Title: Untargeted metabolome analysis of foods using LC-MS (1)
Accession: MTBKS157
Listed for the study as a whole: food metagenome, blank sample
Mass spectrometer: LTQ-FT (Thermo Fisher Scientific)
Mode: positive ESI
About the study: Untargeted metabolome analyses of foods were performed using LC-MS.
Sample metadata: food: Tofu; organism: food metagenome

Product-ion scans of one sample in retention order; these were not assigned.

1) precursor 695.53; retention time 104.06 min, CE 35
546.4066[100]
646.6082[48]
628.4804[48]
645.5682[44]
545.3939[38]
664.4482[36]
627.4456[25]
644.7625[13]
663.4997[7]
677.6616[6]
383.1974[6]
351.1676[5]
610.5515[5]
520.4561[4]
547.4527[4]
519.3546[4]

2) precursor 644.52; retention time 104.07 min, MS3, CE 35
293.3304[100]
294.3205[67]
626.5488[46]
278.2175[24]
368.2024[18]
275.3284[18]
277.3333[17]
331.8718[14]
276.5396[14]
350.3906[11]
270.4965[8]
504.3967[8]
422.4614[8]
552.2775[8]
259.1939[7]
366.5580[7]
570.6036[7]
546.6299[7]
349.6366[7]
221.4916[7]
213.2315[6]
215.1325[6]
455.8882[6]
438.5806[5]
326.6155[5]
274.1765[5]
529.6187[5]
354.5889[5]

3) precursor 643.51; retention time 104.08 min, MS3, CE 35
293.2821[100]
275.1997[35]
625.5709[29]
277.3079[28]
349.4066[18]
294.3746[11]
367.2988[11]
351.4943[6]
276.4913[6]
419.4077[5]
569.3643[4]
259.3555[4]

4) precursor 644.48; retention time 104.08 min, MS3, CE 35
294.3463[100]
293.3528[80]
626.7021[53]
275.1296[21]
368.3967[20]
350.3806[18]
276.1327[16]
277.2090[16]
317.6506[13]
570.4694[11]
418.3250[10]
530.5432[8]
546.6030[8]
349.2371[7]
369.4333[7]
295.3932[7]
552.6454[6]
262.5995[6]
291.1025[5]
327.4352[5]
215.4938[5]
528.6588[5]
226.8944[5]
303.2935[5]
598.7865[5]
353.4750[5]
543.6042[4]
627.8575[4]

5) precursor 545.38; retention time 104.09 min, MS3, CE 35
277.2853[100]
527.3610[18]
295.0941[13]
251.2636[7]
241.2304[6]
231.1014[6]
259.1057[5]
453.3742[5]
171.1782[5]
177.0311[5]

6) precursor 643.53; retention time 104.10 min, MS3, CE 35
293.3548[100]
277.3076[40]
625.5605[33]
349.3640[20]
275.2654[18]
403.4148[8]
227.0847[7]
527.1957[7]
295.2106[7]
331.4374[6]
545.6202[5]
569.6154[5]
351.4899[5]
367.4159[5]
523.2847[5]
471.5120[4]

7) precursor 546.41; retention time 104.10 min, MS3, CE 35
277.3145[100]
278.2533[56]
528.4844[48]
296.2518[27]
274.9461[25]
178.4308[23]
174.1475[21]
185.0351[21]
160.9042[19]
433.9797[19]
259.8579[17]
295.1814[11]
333.5164[11]
351.4695[11]
352.2004[10]
302.5754[10]
453.3921[9]
304.2237[9]
241.2762[7]
412.2197[6]
235.1155[6]
165.1332[6]
373.4094[5]
177.2614[5]
226.9378[5]
221.2144[5]
242.0441[4]

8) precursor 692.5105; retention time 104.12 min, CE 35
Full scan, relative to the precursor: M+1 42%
545.3758[100]
645.5598[84]
644.7195[78]
627.4396[49]
663.4869[38]
643.9634[20]
505.3378[10]
662.2700[7]
519.4642[5]

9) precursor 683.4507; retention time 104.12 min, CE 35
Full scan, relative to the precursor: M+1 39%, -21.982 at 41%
373.3586[100]
317.2692[78]
389.3298[56]
333.3164[52]
655.6749[19]
665.5264[18]
651.1895[8]
507.4149[8]
485.3920[8]
664.4959[8]
633.6810[7]
479.3664[7]
636.8015[5]
596.5386[5]
521.4139[5]
629.5630[5]
612.7191[4]
615.4116[4]
547.3481[4]
351.3654[4]

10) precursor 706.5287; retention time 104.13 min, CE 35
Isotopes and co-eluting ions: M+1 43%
643.4910[100]
367.2795[6]
661.3209[4]

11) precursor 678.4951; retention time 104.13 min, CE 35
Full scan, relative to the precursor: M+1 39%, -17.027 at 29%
367.2902[100]
423.3458[77]
593.4689[31]
661.4363[26]
644.4103[21]
662.3820[17]
507.4901[12]
643.3851[9]
424.4385[8]
612.5085[7]
630.6521[7]
647.6105[6]
629.7276[6]
636.4926[5]
591.4963[5]
626.6994[5]
611.5000[4]
620.1113[4]
648.5709[4]
337.3425[4]

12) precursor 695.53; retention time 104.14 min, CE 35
546.5462[100]
646.5709[60]
545.5167[48]
645.5352[45]
664.3900[43]
628.5595[36]
627.5418[15]
663.3855[8]
506.6026[6]
505.2798[6]
352.4273[5]
578.3025[5]

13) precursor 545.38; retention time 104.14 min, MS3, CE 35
277.3170[100]
527.4078[17]
295.3243[13]
259.2592[8]
213.0681[5]
351.4669[5]

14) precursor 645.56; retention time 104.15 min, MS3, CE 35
627.6210[100]
294.4259[43]
293.4037[38]
295.3822[27]
278.1183[17]
349.4785[17]
609.6500[11]
277.3193[11]
337.1135[10]
431.2228[10]
217.5363[9]
571.6727[9]
367.3704[9]
347.2500[8]
309.3381[8]
555.7654[8]
245.2026[8]
408.4386[8]
365.3771[7]
429.0576[7]
384.5989[7]
276.2723[6]
397.3915[6]
326.4252[6]
211.2801[6]
239.3155[6]
275.2861[5]
527.4947[5]

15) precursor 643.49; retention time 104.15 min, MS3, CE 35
293.2560[100]
277.3396[39]
625.7465[28]
275.3360[25]
349.3782[14]
437.2913[10]
527.6131[7]
425.5648[6]
367.1777[6]
417.4911[6]
455.3232[5]
313.3274[5]
407.3657[5]
294.9865[5]
533.5798[5]
249.0284[5]
351.3738[4]
246.3870[4]
419.4633[4]
281.3066[4]

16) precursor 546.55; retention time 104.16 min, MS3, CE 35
278.3831[100]
277.2646[90]
314.2864[27]
269.1707[26]
454.6746[24]
422.2634[23]
296.2653[23]
528.5755[19]
295.2251[16]
192.2776[16]
266.3100[14]
529.2861[12]
232.3652[12]
172.1477[10]
187.1154[10]
186.3990[10]
196.0684[10]
227.1194[9]
250.8211[8]
490.8939[6]

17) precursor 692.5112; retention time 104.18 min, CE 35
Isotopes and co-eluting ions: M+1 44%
645.5964[100]
644.5304[80]
545.3076[63]
663.4473[30]
627.4932[30]
643.7905[12]
662.3658[7]

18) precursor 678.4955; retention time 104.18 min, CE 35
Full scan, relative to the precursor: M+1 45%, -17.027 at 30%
423.4795[100]
367.1961[80]
644.3708[24]
661.3090[24]
593.5113[19]
621.4363[13]
594.6273[11]
630.2361[9]
662.3087[9]
507.5124[7]
579.4420[6]
345.4008[6]
368.2390[5]
610.7833[5]
605.1580[5]
437.3683[5]
546.6794[4]
591.5891[4]
648.2695[4]
424.3204[4]

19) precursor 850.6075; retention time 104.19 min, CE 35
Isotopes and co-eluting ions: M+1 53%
541.4229[100]
680.5224[86]
785.5244[84]
544.4103[61]
543.4659[61]
803.0795[54]
508.4949[48]
523.3575[48]
679.3549[46]
784.5035[44]
542.6285[42]
703.5974[42]
681.6719[40]
767.7608[37]
527.8350[35]
491.4639[35]
834.6887[34]
557.3605[34]
702.4938[31]
644.5548[29]
507.6876[28]
685.6207[27]
528.5909[26]
493.3013[25]
527.1345[23]
390.9745[22]
558.3762[21]
509.4389[20]

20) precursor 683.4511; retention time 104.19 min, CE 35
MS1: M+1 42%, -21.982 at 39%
373.3447[100]
389.3901[75]
317.2653[62]
374.2919[35]
318.3433[25]
333.1771[23]
666.6975[19]
390.4665[15]
535.3724[14]
403.1248[13]
655.5416[10]
599.6262[10]
635.5539[9]
559.6380[8]
391.4554[8]
649.4846[7]
564.5048[5]
511.1258[5]
585.2059[5]
480.5507[5]
548.7546[5]
667.3137[4]
301.1361[4]

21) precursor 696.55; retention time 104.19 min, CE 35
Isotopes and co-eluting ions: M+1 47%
629.5327[100]
611.4706[76]
647.5052[73]
531.5711[61]
547.3847[52]
665.4688[41]
628.5944[32]
646.3951[30]
664.3914[23]
491.3253[22]
546.4227[19]
678.5262[18]
679.5657[18]
571.5312[14]
507.4189[13]
529.4907[12]
661.1615[10]
353.1040[10]
493.3900[9]
525.4603[9]
489.3632[8]
609.9472[7]
607.3483[6]
613.2268[6]
424.3511[5]
637.0876[5]
369.2413[5]
337.4136[5]

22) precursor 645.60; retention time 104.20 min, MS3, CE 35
627.3452[100]
295.2959[53]
294.4751[36]
276.6360[30]
293.3770[20]
438.6987[14]
230.1513[13]
350.4313[12]
545.7722[12]
473.0743[10]
609.7386[10]
228.9537[10]
291.1205[10]
403.3657[9]
275.2282[9]
489.8668[8]
485.5660[7]
210.1316[7]
264.2240[7]
583.7651[7]
279.1576[7]
349.3710[7]
627.9638[6]
307.7534[5]

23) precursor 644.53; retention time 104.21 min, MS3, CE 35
293.2805[100]
294.2628[95]
277.1052[51]
276.2879[45]
626.5555[40]
278.2097[28]
349.2755[28]
367.7088[27]
275.2408[22]
350.3842[21]
521.4288[19]
530.5546[15]
331.0355[14]
314.4292[13]
368.4741[13]
308.4698[13]
422.3841[12]
338.1519[11]
326.3535[11]
627.5717[11]
285.4869[11]
295.1886[9]
397.6098[8]
259.4421[8]
222.1707[8]
546.5624[8]
290.6199[7]
486.5866[7]

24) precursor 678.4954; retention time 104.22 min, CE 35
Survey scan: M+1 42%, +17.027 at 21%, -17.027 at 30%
423.3851[100]
367.2806[96]
661.5172[22]
593.5531[19]
644.6486[13]
368.2891[12]
507.5231[10]
594.4654[9]
591.2165[7]
607.6660[6]
662.5761[5]
660.4057[5]
592.6738[5]
313.1239[5]
648.5015[4]
626.6495[4]

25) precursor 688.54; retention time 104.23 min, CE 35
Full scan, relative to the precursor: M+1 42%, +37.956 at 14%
621.3461[100]
603.4192[82]
507.4866[49]
467.4973[39]
313.1980[28]
639.4940[18]
585.3615[18]
545.5250[17]
567.2196[15]
671.2505[13]
291.2231[12]
365.2242[12]
535.3239[9]
563.1379[9]
407.4102[9]
575.5065[8]
588.7800[7]
656.9664[6]
670.6326[5]
392.4688[5]
347.3112[5]
625.5309[5]
669.5029[4]
335.2482[4]

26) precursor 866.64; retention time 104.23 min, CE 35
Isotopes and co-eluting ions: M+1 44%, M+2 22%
505.2650[100]
799.6837[88]
545.4432[73]
781.5853[60]
423.3358[53]
817.4301[51]
681.5015[51]
798.9393[48]
699.8188[47]
816.6706[43]
717.5479[42]
527.5720[39]
521.5176[35]
849.1144[34]
699.2048[34]
701.6284[30]
611.6812[24]
383.2223[24]
748.6460[23]
659.5535[23]
813.6233[21]
669.5089[21]
804.6809[19]
627.3503[18]
683.6247[17]
409.2896[17]
543.4680[17]
507.2954[16]

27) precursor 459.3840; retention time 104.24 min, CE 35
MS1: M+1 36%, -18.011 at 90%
403.4790[100]
441.2502[35]
255.1547[28]
385.2496[26]
391.2441[17]
373.1482[16]
412.9491[15]
371.3788[14]
354.0527[13]
357.0745[11]
282.3108[10]
423.4391[9]
442.1628[8]
329.3134[7]
325.2897[7]
428.3365[7]
183.1956[7]
238.9482[6]
330.3666[6]
402.8359[6]
224.8732[5]
277.2338[5]
410.3044[5]
347.1690[5]
375.3967[5]
370.6671[4]
399.6554[4]
357.9825[4]

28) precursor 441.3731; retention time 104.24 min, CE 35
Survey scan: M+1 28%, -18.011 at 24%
423.4410[100]
405.3746[11]
367.9809[11]
383.1405[6]
217.2745[6]
367.3087[5]
411.3658[5]
177.0811[4]

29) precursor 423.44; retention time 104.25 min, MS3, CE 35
405.6361[100]
269.3756[63]
404.9732[52]
215.3176[50]
241.3423[39]
365.3522[38]
217.2374[34]
184.9431[29]
177.3986[27]
281.2722[26]
299.3082[26]
297.3242[25]
201.0492[24]
339.5922[24]
351.4257[24]
271.5267[21]
381.2130[21]
172.9742[20]
329.5029[20]
255.1279[20]
249.0788[20]
189.0282[19]
146.7541[18]
313.0947[17]
259.3944[16]
163.0468[15]
151.1764[14]
207.3635[14]

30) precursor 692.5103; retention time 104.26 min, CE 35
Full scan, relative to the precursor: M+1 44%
643.4996[100]

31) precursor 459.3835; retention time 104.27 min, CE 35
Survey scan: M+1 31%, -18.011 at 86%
403.1788[100]
441.4188[57]
413.2599[24]
427.3925[17]
410.1340[16]
409.0625[15]
375.2313[14]
382.4477[14]
255.3226[14]
315.0727[13]
341.3584[12]
428.3580[12]
220.0639[9]
311.3615[8]
416.1047[8]
366.9095[8]
371.3029[8]
381.7713[7]
343.2023[7]
392.4142[6]
351.1913[6]
444.7270[6]
345.3323[5]
373.4283[5]
306.9807[5]
213.1635[5]
208.9835[5]
379.0311[4]

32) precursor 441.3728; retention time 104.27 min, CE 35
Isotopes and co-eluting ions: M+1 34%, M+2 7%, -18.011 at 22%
423.3622[100]
405.3518[9]
367.8759[7]
247.2640[6]
203.2083[6]
381.3363[5]
261.2513[5]
160.8296[4]

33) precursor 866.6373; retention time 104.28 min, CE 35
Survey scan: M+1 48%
781.5012[100]
699.4998[98]
505.4136[88]
423.3491[79]
799.7399[62]
545.4144[58]
717.4094[46]
405.1016[34]
527.6169[31]
799.0258[31]
681.9415[31]
681.1578[27]
848.7781[26]
663.5476[26]
817.4700[26]
627.5569[22]
677.8879[21]
645.5457[21]
507.3275[20]
294.8630[19]
585.7142[19]
498.0247[17]
513.3891[16]
499.5806[16]
763.9611[16]
521.3434[16]
745.0965[16]
570.4174[15]

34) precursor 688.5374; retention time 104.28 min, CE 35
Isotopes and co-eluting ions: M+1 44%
621.2794[100]
603.6024[64]
507.6583[35]
639.4022[22]
467.4120[21]
545.5529[21]
313.3418[18]
671.4170[16]
507.0320[14]
365.3286[10]
351.3592[10]
670.4031[8]
585.3829[8]
563.2250[7]
602.9451[6]
625.2972[6]
586.3785[6]
375.3102[5]
629.6891[5]
409.4449[5]
535.5059[4]
656.7958[4]
335.2193[4]
669.5041[4]

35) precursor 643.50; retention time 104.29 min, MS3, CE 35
293.2757[100]
275.2393[43]
625.5988[38]
277.3100[36]
349.3591[25]
367.3675[18]
351.3381[13]
295.1734[8]
227.0936[8]
519.4498[8]
529.4797[6]
421.3383[6]
241.1730[4]

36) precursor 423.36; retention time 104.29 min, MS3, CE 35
405.3593[100]
269.2728[77]
215.3287[44]
309.4241[39]
365.4762[32]
287.5095[28]
367.3542[22]
300.6010[21]
219.1617[18]
157.2047[18]
175.3016[16]
297.2959[16]
281.5078[16]
228.9137[16]
159.0074[15]
240.9354[15]
195.0077[14]
311.5760[13]
284.9549[12]
283.2035[11]
130.8807[11]
313.3363[11]
231.1597[10]
255.3778[10]
243.3831[10]
189.3907[9]
220.9768[9]
339.3925[9]

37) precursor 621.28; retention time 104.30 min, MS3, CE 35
603.5120[100]
313.2712[61]
273.0392[19]
291.1255[18]
369.2331[13]
585.3936[11]
219.2750[7]
557.9488[7]
483.6232[7]
309.4442[6]
179.3024[4]
559.0900[4]
267.2866[4]

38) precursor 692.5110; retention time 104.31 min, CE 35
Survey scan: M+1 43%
643.4937[100]
661.4372[5]
625.6807[4]

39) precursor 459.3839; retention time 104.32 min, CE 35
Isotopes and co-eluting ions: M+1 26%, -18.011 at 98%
441.3393[100]
403.0743[34]
357.0487[24]
419.0229[22]
410.3111[22]
442.3486[20]
165.0436[19]
249.0474[15]
423.1357[14]
428.2767[12]
371.2990[12]
349.3939[9]
295.1844[7]
408.6848[7]
413.9797[6]
265.2927[6]
259.0985[5]
211.1355[5]

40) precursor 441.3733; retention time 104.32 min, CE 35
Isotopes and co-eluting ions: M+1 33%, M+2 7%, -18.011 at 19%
423.3908[100]
367.8711[15]
217.1316[9]
411.4857[7]
261.1154[6]
383.2213[5]
195.1349[5]
255.2157[4]
301.2231[4]

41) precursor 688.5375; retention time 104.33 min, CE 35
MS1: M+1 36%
621.4306[100]
603.4526[67]
507.5724[33]
467.3762[33]
670.5435[17]
545.4132[16]
365.2919[15]
585.5149[14]
313.3140[14]
351.2943[14]
639.5492[13]
567.2136[9]
563.2934[9]
516.4810[8]
407.3700[7]
671.4059[7]
575.4872[7]
269.2111[6]
588.2755[6]
389.4264[5]
535.4521[5]
335.3990[5]
229.1555[4]
505.3687[4]

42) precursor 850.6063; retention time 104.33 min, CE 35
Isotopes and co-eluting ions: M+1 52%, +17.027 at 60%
801.7386[100]
701.4017[64]
507.5233[64]
561.3853[44]
679.5974[38]
659.7043[37]
643.2983[36]
783.6950[36]
800.8296[29]
543.5052[24]
435.4611[19]
765.7366[19]
491.3042[19]
509.3884[19]
508.7182[18]
643.9004[18]
541.1046[17]
409.3137[17]
601.3775[15]
521.3713[15]
683.2784[15]
491.9231[14]
527.3492[14]
833.3904[13]
782.5229[13]
797.1597[11]
557.4678[11]
367.0485[10]

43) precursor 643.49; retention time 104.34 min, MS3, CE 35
293.2842[100]
625.5057[64]
349.2980[48]
367.4205[36]
275.2683[29]
277.3049[24]
527.4774[14]
259.2124[13]
351.4233[10]
383.5802[8]
551.5846[8]
257.0560[8]
365.4361[7]
347.3269[7]
235.3171[6]
411.5335[6]
491.3313[6]
475.5804[5]
459.3182[5]
521.3719[5]
403.4030[5]
267.3262[5]
581.3926[5]
201.1156[4]
393.3985[4]
245.0724[4]
327.4730[4]

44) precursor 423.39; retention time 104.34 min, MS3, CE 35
405.4112[100]
213.0846[51]
271.4125[30]
365.3695[26]
149.2280[23]
283.3505[23]
281.3395[22]
269.3769[22]
203.1427[21]
204.7290[18]
199.0551[18]
219.3114[17]
227.0225[16]
215.3292[16]
217.0035[15]
247.2929[15]
383.4146[14]
301.3867[13]
176.9825[13]
255.2191[13]
297.3827[13]
273.0330[12]
161.1658[12]
287.4916[11]
274.9330[11]
341.1975[10]
201.1922[9]
375.0710[8]

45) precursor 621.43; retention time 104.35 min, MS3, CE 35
603.5312[100]
585.4036[46]
291.3000[42]
313.5130[25]
190.6833[22]
183.2318[16]
273.3012[13]
577.3416[12]
487.1232[11]
487.7777[9]
379.5115[7]
365.0196[6]
397.3237[6]
369.1202[6]
227.2511[6]
297.3100[6]
239.0137[4]
507.3110[4]

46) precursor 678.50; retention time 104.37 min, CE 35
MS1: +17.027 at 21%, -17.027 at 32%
643.4427[100]
367.3621[90]
423.4030[56]
661.4094[51]
660.6765[48]
611.4048[33]
593.4544[29]
629.2390[28]
628.3893[22]
610.3986[22]
647.3953[19]
625.6304[17]
623.8815[15]
629.8849[11]
395.1152[9]
659.4337[8]
633.4648[7]
579.4216[6]
351.2803[6]
609.3712[6]
527.6080[6]
421.3596[6]
576.4138[6]
617.0130[5]
622.1855[5]
561.1038[5]
568.6154[5]
479.4017[5]

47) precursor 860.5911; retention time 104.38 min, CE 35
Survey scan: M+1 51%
811.7404[100]
657.4737[72]
521.3040[50]
519.4979[44]
293.3524[26]
793.4979[17]
811.0499[15]
291.0978[8]
639.3740[7]
841.6470[7]
842.6370[6]
671.6243[4]
687.6973[4]
686.8117[4]

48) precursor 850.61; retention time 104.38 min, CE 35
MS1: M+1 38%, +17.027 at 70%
801.6679[100]
679.6904[46]
543.4846[38]
783.7460[37]
701.4172[32]
293.3112[31]
507.4789[30]
832.6519[26]
643.6600[24]
659.6490[23]
561.5172[22]
800.6701[13]
541.5594[13]
505.1782[12]
491.3421[12]
508.5161[12]
814.9258[12]
509.4789[11]
683.4225[11]
642.8775[11]
521.4242[9]
527.6011[9]
719.1778[8]
592.7242[8]
797.2646[8]
619.6813[7]
303.2365[7]
525.4606[7]

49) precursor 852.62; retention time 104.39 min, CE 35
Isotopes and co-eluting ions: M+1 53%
541.3572[100]
543.6399[79]
544.4938[52]
542.2604[42]
679.5900[39]
766.6971[31]
583.5424[28]
681.6440[27]
644.8327[27]
680.5480[26]
803.5920[26]
663.6328[23]
704.5055[23]
834.6945[22]
699.6789[20]
767.6375[19]
419.5090[17]
509.0096[16]
607.5065[15]
785.1201[15]
788.7922[15]
469.5031[14]
749.6130[14]
356.1636[14]
527.7293[13]
841.5250[13]
785.8500[13]
802.8409[12]

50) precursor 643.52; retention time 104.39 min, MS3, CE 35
293.3058[100]
625.5574[55]
277.1355[46]
275.2946[44]
367.3190[18]
349.4387[17]
351.1399[12]
227.1674[8]
519.3840[7]
311.2041[7]
399.4969[6]
545.4667[6]
295.1942[5]
259.2685[5]
397.4065[5]
231.2885[5]
291.3755[5]
459.4354[4]
529.3787[4]

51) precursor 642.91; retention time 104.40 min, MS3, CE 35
293.2488[100]
625.6237[48]
277.2876[33]
367.4909[27]
275.3066[19]
349.4576[16]
533.6100[13]
521.7730[9]
457.3588[8]
331.3403[7]
329.5517[7]
351.1844[7]
273.3304[6]
519.6838[6]
294.5519[5]
193.4634[5]
397.3880[4]
